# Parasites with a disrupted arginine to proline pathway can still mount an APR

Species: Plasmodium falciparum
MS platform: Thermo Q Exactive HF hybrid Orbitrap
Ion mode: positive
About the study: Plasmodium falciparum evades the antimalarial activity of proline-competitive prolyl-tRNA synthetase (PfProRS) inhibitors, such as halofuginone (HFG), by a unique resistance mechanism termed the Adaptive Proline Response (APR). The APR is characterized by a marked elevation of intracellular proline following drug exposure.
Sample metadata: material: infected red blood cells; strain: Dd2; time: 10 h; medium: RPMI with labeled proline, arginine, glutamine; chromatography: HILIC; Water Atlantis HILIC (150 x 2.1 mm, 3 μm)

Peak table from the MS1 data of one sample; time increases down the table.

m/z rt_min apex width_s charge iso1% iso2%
214.089 0.26 1.1e6 1 1 10 4
123.079 0.44 7.8e5 1 - - -
194.154 0.47 1.1e6 3 1 12 -
199.180 0.47 3.2e5 1 - - -
118.065 0.48 1.4e6 1 1 8 -
77.038 0.48 8.8e5 2 1 6 -
195.087 0.48 8.2e5 1 - - -
173.201 0.48 8.2e5 1 - - -
215.089 0.48 7.1e5 1 - - -
100.112 0.49 1.7e6 1 - - -
231.116 0.49 1.6e6 2 - - -
187.225 0.49 5.9e5 4 - - -
199.188 0.49 5.7e5 3 - - -
212.074 0.49 5.5e5 2 1 11 25
171.149 0.49 4.6e5 19 - - -
182.985 0.49 4.3e5 4 - - -
118.065 0.49 1.3e6 1 1 9 -
163.133 0.49 4.1e5 7 - - -
103.955 0.50 3.4e5 2 - - -
144.982 0.50 1.9e6 2 1 5 49
118.065 0.50 1.0e6 2 - - -
169.170 0.50 8.2e5 2 - - -
173.201 0.52 1.2e6 2 - - -
141.000 0.52 8.0e5 2 - - -
118.123 0.53 1.6e6 3 - - -
202.236 0.53 9.4e5 4 - - -
103.131 0.53 2.6e6 2 - - -
100.112 0.53 1.8e6 3 - - -
146.980 0.53 6.1e5 3 - - -
158.027 0.54 1.5e6 1 - - -
141.000 0.54 5.2e5 4 - - -
145.170 0.54 1.3e6 1 - - -
173.201 0.55 1.3e6 2 1 13 -
324.076 0.55 3.2e5 26 - - -
195.088 0.55 1.1e6 6 - - -
130.159 0.55 5.1e5 5 - - -
197.173 0.55 3.9e5 22 - - -
171.185 0.56 3.0e6 12 1 11 -
100.075 0.56 2.9e6 2 - - -
145.170 0.56 1.4e6 5 1 10 -
146.154 0.56 7.7e5 9 - - -
118.123 0.56 1.8e6 3 - - -
169.170 0.56 1.1e6 5 1 11 -
116.107 0.56 4.3e5 8 - - -
100.112 0.57 2.1e6 13 1 7 -
173.201 0.57 1.4e6 1 - - -
144.982 0.58 1.4e6 9 - - -
146.980 0.58 6.3e5 3 - - -
158.027 0.58 1.2e6 1 - - -
199.189 0.59 3.4e5 1 - - -
169.170 0.59 8.9e5 4 - - -
118.065 0.60 4.8e5 2 - - -
141.000 0.61 4.4e5 1 - - -
158.027 0.62 1.2e6 6 - - -
100.075 0.62 2.4e6 1 - - -
128.143 0.62 2.7e6 3 - - -
100.075 0.63 2.7e6 4 - - -
118.123 0.63 1.7e6 8 1 8 -
202.236 0.63 8.2e5 3 - - -
116.107 0.63 3.5e5 4 - - -
153.077 0.63 3.2e5 13 - - -
125.090 0.63 3.8e5 11 - - -
145.170 0.64 1.1e6 1 - - -
146.980 0.64 6.2e5 3 - - -
202.236 0.66 5.9e5 1 - - -
103.131 0.66 2.5e6 2 - - -
195.087 0.66 1.1e6 4 - - -
173.201 0.66 9.1e5 2 - - -
141.000 0.66 3.9e5 3 - - -
145.170 0.67 1.2e6 3 - - -
146.980 0.68 5.4e5 2 - - -
202.236 0.69 5.2e5 5 - - -
173.201 0.70 8.6e5 6 - - -
146.154 0.70 5.2e5 2 - - -
145.170 0.71 1.1e6 3 - - -
216.085 0.72 6.4e5 2 - - -
141.000 0.72 4.1e5 4 - - -
169.170 0.74 5.2e5 3 - - -
158.027 0.74 1.1e6 4 - - -
118.065 0.74 4.5e5 4 - - -
100.075 0.75 2.8e6 5 - - -
128.143 0.75 1.6e6 6 - - -
118.123 0.75 1.4e6 4 - - -
195.088 0.75 1.3e6 5 - - -
144.982 0.75 1.1e6 3 - - -
145.170 0.75 1.1e6 4 - - -
173.201 0.75 6.9e5 1 - - -
146.980 0.75 4.7e5 3 - - -
116.107 0.75 3.4e5 4 - - -
158.027 0.77 1.0e6 2 - - -
118.065 0.77 4.4e5 1 - - -
100.112 0.78 1.3e6 8 - - -
173.201 0.78 6.8e5 7 - - -
158.027 0.79 1.0e6 2 - - -
118.065 0.79 4.0e5 2 - - -
216.085 0.80 6.3e5 27 - - -
141.000 0.80 3.9e5 2 - - -
118.123 0.81 1.2e6 3 - - -
144.982 0.81 1.1e6 3 - - -
141.000 0.81 3.3e5 3 - - -
169.170 0.83 4.6e5 5 - - -
195.088 0.83 1.3e6 4 - - -
146.154 0.83 4.9e5 3 - - -
128.143 0.84 1.6e6 2 - - -
158.027 0.84 7.8e5 2 - - -
144.982 0.84 9.9e5 5 - - -
146.980 0.84 4.9e5 4 - - -
153.077 0.84 3.7e5 9 - - -
125.090 0.85 5.8e5 5 - - -
146.154 0.85 4.6e5 2 - - -
118.065 0.85 4.5e5 4 - - -
158.027 0.87 9.8e5 4 - - -
100.075 0.88 2.7e6 7 - - -
195.088 0.88 1.3e6 2 - - -
118.123 0.88 1.1e6 3 - - -
146.980 0.89 4.3e5 4 - - -
128.143 0.89 1.4e6 2 - - -
146.154 0.90 4.1e5 7 - - -
141.000 0.91 3.8e5 8 - - -
173.201 0.91 5.1e5 20 - - -
100.075 0.92 2.8e6 7 - - -
144.982 0.92 9.9e5 2 - - -
118.123 0.92 9.2e5 3 - - -
171.185 0.93 1.2e6 9 - - -
197.173 0.93 3.5e5 2 1 8 -
158.027 0.94 9.8e5 9 - - -
118.123 0.95 9.0e5 1 - - -
100.112 0.95 1.1e6 22 - - -
202.236 0.95 3.3e5 1 - - -
128.143 0.95 1.3e6 3 - - -
118.123 0.96 8.5e5 1 - - -
153.077 0.98 4.4e5 3 - - -
194.154 0.98 3.3e5 8 - - -
195.088 0.99 1.5e6 7 - - -
118.123 0.99 8.6e5 1 - - -
146.980 0.99 4.7e5 3 - - -
125.090 0.99 7.6e5 1 1 4 -
146.154 1.00 3.6e5 2 - - -
145.170 1.01 6.4e5 3 - - -
128.143 1.01 1.3e6 3 - - -
186.221 1.01 1.1e6 7 - - -
118.123 1.02 8.1e5 3 - - -
195.088 1.03 1.6e6 2 - - -
144.982 1.03 1.0e6 6 - - -
146.154 1.03 3.4e5 2 - - -
100.076 1.03 2.7e6 3 - - -
141.000 1.04 3.4e5 4 - - -
118.065 1.04 4.4e5 8 - - -
197.173 1.05 3.5e5 2 - - -
145.170 1.06 6.1e5 3 - - -
144.982 1.06 9.5e5 1 - - -
153.077 1.06 4.5e5 4 - - -
158.027 1.07 9.8e5 1 - - -
141.000 1.07 3.4e5 2 - - -
75.100 1.07 7.7e5 1 - - -
100.076 1.08 2.9e6 2 - - -
125.090 1.08 8.8e5 1 - - -
194.154 1.08 3.2e5 3 - - -
144.982 1.08 8.4e5 2 - - -
158.027 1.09 8.0e5 1 - - -
197.173 1.09 4.2e5 5 - - -
128.143 1.09 1.2e6 4 - - -
186.221 1.09 9.9e5 3 - - -
125.090 1.09 8.7e5 3 1 4 -
144.982 1.10 9.2e5 2 - - -
158.027 1.11 8.6e5 1 - - -
141.000 1.11 3.3e5 2 - - -
125.090 1.11 9.0e5 1 - - -
153.077 1.11 4.9e5 5 - - -
171.185 1.12 1.3e6 16 - - -
125.090 1.12 9.1e5 2 - - -
128.143 1.13 1.2e6 2 - - -
144.982 1.13 9.0e5 5 - - -
75.100 1.13 6.6e5 1 - - -
250.987 1.13 2.0e6 15 - - -
269.034 1.13 6.1e5 16 - - -
324.076 1.13 4.3e5 6 1 5 -
341.103 1.13 3.7e5 8 1 8 -
272.969 1.14 6.3e5 7 1 3 -
141.000 1.16 3.6e5 1 - - -
75.100 1.16 5.9e5 1 - - -
153.077 1.16 4.4e5 1 - - -
118.065 1.16 4.4e5 1 - - -
75.100 1.18 5.6e5 1 - - -
125.090 1.19 1.1e6 4 1 3 -
355.062 1.19 3.0e6 9 1 20 2
145.170 1.19 5.1e5 1 - - -
125.090 1.20 9.7e5 1 1 4 -
158.027 1.20 1.0e6 9 - - -
141.000 1.20 4.1e5 4 - - -
128.143 1.21 1.1e6 2 - - -
100.075 1.24 2.9e6 2 - - -
128.143 1.24 1.2e6 1 - - -
145.170 1.24 4.3e5 3 - - -
173.201 1.24 3.3e5 3 - - -
194.154 1.24 3.4e5 6 - - -
100.076 1.25 2.8e6 1 - - -
199.188 1.26 5.4e5 16 - - -
100.076 1.27 3.0e6 3 - - -
195.088 1.27 1.9e6 6 - - -
